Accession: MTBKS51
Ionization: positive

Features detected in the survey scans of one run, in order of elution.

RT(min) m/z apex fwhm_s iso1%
16.70 671.565 6.0e1 4 -
16.70 113.134 3.6e1 3 -
16.71 415.296 1.1e2 4 -
16.71 628.551 1.1e2 5 -
16.71 423.361 9.8e1 3 -
16.71 492.454 9.1e1 10 -
16.71 397.340 8.5e1 13 -
16.71 646.630 8.0e1 10 -
16.71 798.608 7.3e1 4 -
16.71 462.402 6.8e1 12 -
16.71 654.591 6.2e1 8 -
16.71 367.311 6.1e1 12 -
16.71 352.304 4.3e1 18 -
16.71 103.960 3.6e1 12 -
16.72 577.543 1.2e2 4 -
16.72 618.587 1.1e2 3 -
16.72 455.388 9.4e1 4 -
16.72 662.649 7.5e1 5 -
16.72 490.437 6.6e1 4 -
16.72 367.318 6.1e1 11 -
16.72 355.293 5.7e1 3 -
16.72 688.542 5.1e1 6 -
16.72 732.571 4.2e1 7 -
16.72 690.702 4.1e1 3 -
16.73 487.384 1.2e2 21 -
16.73 587.496 1.1e2 6 -
16.73 459.355 1.1e2 16 -
16.73 783.587 1.0e2 5 72
16.73 546.490 1.0e2 5 -
16.73 591.560 8.3e1 4 -
16.73 699.607 6.7e1 4 -
16.73 419.347 5.8e1 4 -
16.73 716.568 5.5e1 4 -
16.73 336.291 4.9e1 9 -
16.73 760.588 4.4e1 8 -
16.73 363.303 4.3e1 7 -
16.73 370.336 3.3e1 2 -
16.73 632.597 1.2e2 3 -
16.73 507.456 1.1e2 7 -
16.73 563.528 1.0e2 8 -
16.73 443.344 9.1e1 8 -
16.73 707.515 6.3e1 3 -
16.73 434.371 5.2e1 7 -
16.73 927.284 3.6e1 5 -
16.73 625.647 3.3e1 7 -
16.74 622.631 1.1e2 10 -
16.74 436.380 1.0e2 8 -
16.74 491.428 9.9e1 6 -
16.74 499.409 8.8e1 10 -
16.74 567.562 7.8e1 9 -
16.74 544.478 7.6e1 5 -
16.74 605.588 7.3e1 4 -
16.74 502.426 6.0e1 4 -
16.74 497.479 5.7e1 9 -
16.74 927.266 3.2e1 6 -
16.75 512.419 1.2e2 8 -
16.75 379.308 1.1e2 21 -
16.75 513.421 9.3e1 11 -
16.75 535.495 9.1e1 5 -
16.75 515.433 7.9e1 4 -
16.75 650.661 6.6e1 7 -
16.75 619.476 6.4e1 5 -
16.75 313.236 5.9e1 6 -
16.75 474.397 5.6e1 7 -
16.75 624.531 5.2e1 3 -
16.76 447.352 1.1e2 3 -
16.76 661.507 5.3e1 4 -
16.76 924.284 4.8e1 9 -
16.76 355.297 4.7e1 15 -
16.76 789.606 4.4e1 7 -
16.76 926.293 4.1e1 4 -
16.76 791.605 3.4e1 3 -
16.76 359.236 3.0e1 5 -
16.77 425.377 7.0e1 11 -
16.77 399.310 6.7e1 7 -
16.77 403.303 5.6e1 8 -
16.77 730.578 4.2e1 3 -
16.77 195.126 4.1e1 3 -
16.78 523.495 9.6e1 5 -
16.78 521.486 8.9e1 6 -
16.78 506.459 8.3e1 5 -
16.78 744.594 8.3e1 12 -
16.78 530.456 8.3e1 6 -
16.78 648.635 8.1e1 6 -
16.78 640.559 7.0e1 6 -
16.78 676.678 5.9e1 5 -
16.78 697.579 4.7e1 3 -
16.78 926.280 4.7e1 6 -
16.78 442.351 4.6e1 3 -
16.78 621.424 3.7e1 4 -
16.78 597.620 3.7e1 3 -
16.79 629.541 8.2e1 6 -
16.79 509.483 7.6e1 3 -
16.79 544.469 6.7e1 3 -
16.79 633.603 6.6e1 9 -
16.79 615.184 6.2e1 8 -
16.79 431.331 3.5e1 6 -
16.79 560.509 1.1e2 7 -
16.79 569.488 9.9e1 4 -
16.79 466.417 9.8e1 4 -
16.79 525.502 9.2e1 4 -
16.79 616.476 9.2e1 10 -
16.79 569.590 4.4e1 12 -
16.79 834.249 3.5e1 8 -
16.79 628.211 3.5e1 6 -
16.79 837.626 3.1e1 3 -
16.80 584.496 9.7e1 8 -
16.80 452.410 9.4e1 7 -
16.80 479.428 8.9e1 10 -
16.80 540.445 7.5e1 4 -
16.80 146.982 5.3e1 19 -
16.80 331.213 3.2e1 3 -
16.81 508.483 1.1e2 6 -
16.81 640.570 8.8e1 4 -
16.81 518.466 8.2e1 18 -
16.81 579.558 7.9e1 4 -
16.81 526.536 6.9e1 9 -
16.81 638.657 6.3e1 6 -
16.81 662.660 6.3e1 3 -
16.81 533.373 6.0e1 8 -
16.81 682.595 5.9e1 3 -
16.81 426.400 5.1e1 11 -
16.81 772.599 4.1e1 8 -
16.81 718.716 3.5e1 3 -
16.81 182.194 3.3e1 14 -
16.82 438.397 1.2e2 3 -
16.82 613.516 1.2e2 10 -
16.82 605.561 1.1e2 3 -
16.82 549.496 1.1e2 5 -
16.82 423.362 9.9e1 5 -
16.82 621.582 8.8e1 5 -
16.82 596.606 8.8e1 10 -
16.82 540.545 8.1e1 4 -
16.82 394.342 8.1e1 8 -
16.82 664.661 7.5e1 12 -
16.82 474.383 6.5e1 3 -
16.82 500.403 5.7e1 7 -
16.82 498.506 5.6e1 5 -
16.82 322.298 3.9e1 6 -
16.82 654.215 3.8e1 5 -
16.83 634.623 1.1e2 45 -
16.83 568.579 1.0e2 10 -
16.83 644.611 7.5e1 7 -
16.83 540.555 7.3e1 8 -
16.83 726.625 5.6e1 7 -
16.83 547.394 5.2e1 6 -
16.83 651.673 3.5e1 5 -
16.83 102.073 3.3e1 7 -
16.84 584.508 1.1e2 4 -
16.84 451.394 1.1e2 10 -
16.84 481.436 1.0e2 6 -
16.84 631.561 1.0e2 5 -
16.84 616.582 1.0e2 4 -
16.84 510.499 1.0e2 4 -
16.84 415.304 8.2e1 11 -
16.84 476.414 7.3e1 10 -
16.84 502.418 6.3e1 6 -
16.84 368.315 6.3e1 12 -
16.84 433.350 6.1e1 11 -
16.84 716.559 4.7e1 5 -
16.84 336.295 4.7e1 8 -
16.84 215.128 3.2e1 4 -
16.84 447.357 1.1e2 13 -
16.84 509.475 1.0e2 4 -
16.84 499.401 9.5e1 10 -
16.84 399.316 7.3e1 9 -
16.84 490.427 7.3e1 9 -
16.84 417.313 5.1e1 5 -
16.84 377.306 4.7e1 5 -
16.84 349.299 4.6e1 11 -
16.84 542.575 3.3e1 7 -
16.84 773.621 3.1e1 3 -
16.85 574.530 1.0e2 13 -
16.85 636.642 9.9e1 17 -
16.85 657.556 8.9e1 9 -
16.85 671.574 8.2e1 11 -
16.85 411.368 7.6e1 4 -
16.85 705.527 6.3e1 5 -
16.85 403.298 6.3e1 4 -
16.85 687.594 5.7e1 3 -
16.85 471.376 5.3e1 7 -
16.85 313.242 5.2e1 4 -
16.85 395.344 4.7e1 8 -
16.86 568.479 9.7e1 15 -
16.86 530.442 8.4e1 4 -
16.86 467.435 7.5e1 9 -
16.86 790.606 5.4e1 9 -
16.87 523.500 9.1e1 10 -
16.87 624.638 7.5e1 5 -
16.87 448.386 6.6e1 9 -
16.87 644.498 6.3e1 5 -
16.87 511.498 6.3e1 5 -
16.87 727.601 6.0e1 3 -
16.87 741.614 4.3e1 5 -
16.87 803.588 3.8e1 4 -
16.88 441.362 1.1e2 4 -
16.88 503.426 1.1e2 4 -
16.88 659.555 1.1e2 4 -
16.88 508.473 1.1e2 3 -
16.88 479.422 9.7e1 4 -
16.88 684.577 9.7e1 5 -
16.88 465.414 9.6e1 13 -
16.88 625.553 9.4e1 4 -
16.88 423.354 9.0e1 5 -
16.88 629.545 8.2e1 3 -
16.88 595.500 7.8e1 11 -
16.88 488.389 7.6e1 4 -
16.88 668.595 7.1e1 5 -
16.88 419.330 5.9e1 4 -
16.88 593.492 5.8e1 4 -
16.88 407.340 5.7e1 4 -
16.88 742.635 5.7e1 4 -
16.89 480.433 1.1e2 4 -
16.89 461.389 9.6e1 7 -
16.89 642.563 9.2e1 3 -
16.89 698.605 8.7e1 7 -
16.89 437.385 8.5e1 5 -
16.89 411.363 7.4e1 15 -
16.89 405.318 6.0e1 11 -
16.89 788.614 5.5e1 5 65
16.89 500.413 5.3e1 5 -
16.89 389.289 3.6e1 7 -
16.89 195.126 3.1e1 13 -
16.90 702.551 1.2e2 6 -
16.90 366.323 9.2e1 13 -
16.90 676.665 8.6e1 5 -
16.90 555.466 7.4e1 6 -
16.90 313.236 5.8e1 4 -
16.90 279.166 3.9e1 6 -
16.90 533.476 1.1e2 9 -
16.90 662.638 1.1e2 4 -
16.90 506.459 9.3e1 5 -
16.90 641.543 7.8e1 4 -
16.90 398.377 3.7e1 3 -
16.90 322.293 3.7e1 4 -
16.90 711.634 3.3e1 5 -
16.91 393.318 1.0e2 10 -
16.91 850.262 9.6e1 5 81
16.91 443.345 9.2e1 6 -
16.91 560.515 9.1e1 9 -
16.91 518.456 8.8e1 3 -
16.91 501.413 8.0e1 8 -
16.91 541.452 7.9e1 11 -
16.91 453.407 7.5e1 3 -
16.91 685.578 6.8e1 13 -
16.91 354.290 6.5e1 23 -
16.91 486.391 6.5e1 5 -
16.91 636.539 5.4e1 4 -
16.91 434.377 4.9e1 11 -
16.91 864.280 4.5e1 4 -
16.92 424.367 1.2e2 7 -
16.92 588.539 1.2e2 10 -
16.92 601.503 1.2e2 6 -
16.92 510.497 1.1e2 6 -
16.92 648.644 1.0e2 8 -
16.92 437.380 9.0e1 20 -
16.92 492.441 8.8e1 3 -
16.92 593.591 7.3e1 6 -
16.92 660.643 7.3e1 6 -
16.92 429.324 7.0e1 8 -
16.92 672.639 5.3e1 5 -
16.92 556.586 3.5e1 4 -
16.93 537.509 1.1e2 3 -
16.93 531.456 1.0e2 5 -
16.93 545.467 9.5e1 11 -
16.93 553.542 8.9e1 6 -
16.93 394.337 7.4e1 4 -
16.93 460.378 6.7e1 13 -
16.93 474.403 5.3e1 3 -
16.93 833.253 5.0e1 16 -
16.93 383.332 3.9e1 8 -
16.94 397.339 7.2e1 8 -
16.94 417.308 5.5e1 4 -
16.94 497.390 5.5e1 3 -
16.94 382.331 3.9e1 6 -
16.94 215.126 3.6e1 5 -
16.94 621.423 3.6e1 7 -
16.95 659.544 1.2e2 11 -
16.95 542.446 1.2e2 4 -
16.95 413.282 8.2e1 4 -
16.95 597.505 7.8e1 3 -
16.95 678.669 7.7e1 5 -
16.95 616.590 7.4e1 5 -
16.95 672.544 7.0e1 3 -
16.95 832.246 5.4e1 17 -
16.95 452.404 1.2e2 13 -
16.95 613.523 1.1e2 6 -
16.95 540.544 8.5e1 4 -
16.95 436.387 8.2e1 16 -
16.95 703.567 7.6e1 5 -
16.95 539.541 6.4e1 4 -
16.95 460.368 6.2e1 3 -
16.95 519.152 5.9e1 4 -
16.95 412.384 4.5e1 9 -
16.95 743.592 3.9e1 4 -
16.96 549.513 1.1e2 6 -
16.96 408.358 7.4e1 5 -
16.96 478.437 7.0e1 4 -
16.96 541.442 6.8e1 4 -
16.96 407.345 5.2e1 5 -
16.96 834.249 4.7e1 8 -
16.96 788.626 4.6e1 6 -
16.96 704.710 4.5e1 3 -
16.97 449.382 9.2e1 12 -
16.97 506.468 9.2e1 4 -
16.97 684.594 9.1e1 4 -
16.97 550.190 8.9e1 5 49
16.97 489.340 7.8e1 8 -
16.97 667.570 7.3e1 5 -
16.97 621.623 6.2e1 4 -
16.97 541.146 6.1e1 5 -
16.97 102.092 6.0e1 23 -
16.97 557.097 4.7e1 5 -
16.98 503.423 1.1e2 7 -
16.98 640.563 8.9e1 4 -
16.98 530.457 8.4e1 6 -
16.98 407.333 5.6e1 5 -
16.98 146.985 4.9e1 7 -
16.98 686.546 4.7e1 4 -
16.99 593.579 8.6e1 4 -
16.99 789.466 7.8e1 4 -
16.99 726.620 7.4e1 6 -
16.99 728.604 6.0e1 3 -
16.99 779.577 5.1e1 3 -
16.99 834.622 4.0e1 5 -
16.99 389.280 3.0e1 4 -
17.00 789.482 9.1e1 5 -
17.00 544.475 8.3e1 10 -
17.00 444.350 3.5e1 4 -
17.01 555.456 8.1e1 4 -
17.01 583.499 7.7e1 5 -
17.01 567.565 6.5e1 6 -
17.01 657.547 9.4e1 3 -
17.01 394.344 7.1e1 5 -
17.01 368.312 5.5e1 7 -
17.01 583.611 4.5e1 4 -
17.02 587.515 1.1e2 2 -
17.02 650.650 1.0e2 5 -
17.02 660.646 8.9e1 10 -
17.02 443.338 8.6e1 13 -
17.02 488.406 6.8e1 7 -
17.02 694.613 5.8e1 5 -
17.02 349.298 4.8e1 9 -
17.02 570.598 3.8e1 4 -
17.03 425.379 8.7e1 28 -
17.03 478.430 8.2e1 5 -
17.03 579.477 7.7e1 7 -
17.03 690.680 7.3e1 7 -
17.03 705.219 6.9e1 3 -
17.03 433.351 6.1e1 5 -
17.03 474.396 5.9e1 5 -
17.03 680.701 5.1e1 3 -
17.03 653.668 4.5e1 6 -
17.03 413.388 3.3e1 6 -
17.04 596.511 9.0e1 5 -
17.04 469.439 7.9e1 9 -
17.04 653.559 7.0e1 5 -
17.04 395.344 6.7e1 7 -
17.04 692.699 6.2e1 3 -
17.04 434.369 5.0e1 5 -
17.04 834.637 4.8e1 9 -
17.04 470.463 4.5e1 3 -
17.04 666.690 4.2e1 4 -
17.04 611.642 3.9e1 7 -
17.05 447.362 1.1e2 9 -
17.05 532.480 1.0e2 11 -
17.05 475.398 1.0e2 9 -
17.05 515.424 9.7e1 18 -
17.05 504.446 8.8e1 8 -
17.05 638.661 7.1e1 4 -
17.05 637.544 6.9e1 4 -
17.05 486.394 5.3e1 7 -
17.05 705.537 4.8e1 5 -
17.06 467.422 1.2e2 5 -
17.06 491.424 1.1e2 6 -
17.06 700.577 1.1e2 6 -
17.06 530.451 1.0e2 6 -
17.06 490.421 8.6e1 7 -
17.06 384.355 8.4e1 3 -
17.06 645.523 7.6e1 4 -
17.06 422.368 7.2e1 12 -
17.06 689.545 6.9e1 6 -
17.06 688.674 6.0e1 5 -
17.06 721.539 5.4e1 5 -
17.06 748.597 5.2e1 4 -
17.06 182.190 4.3e1 6 -
17.06 251.189 3.8e1 5 -
17.06 591.557 1.2e2 8 -
17.06 406.339 1.2e2 6 -
17.06 459.364 1.1e2 5 -
17.06 501.413 1.0e2 13 -
17.06 540.449 1.0e2 7 -
17.06 640.562 9.8e1 5 -
17.06 226.184 9.4e1 4 -
17.06 624.645 9.2e1 4 -
17.06 541.444 8.9e1 6 -
17.06 352.319 6.8e1 3 -
17.06 539.442 6.5e1 6 -
17.06 760.601 6.2e1 4 -
17.06 747.585 6.0e1 10 -
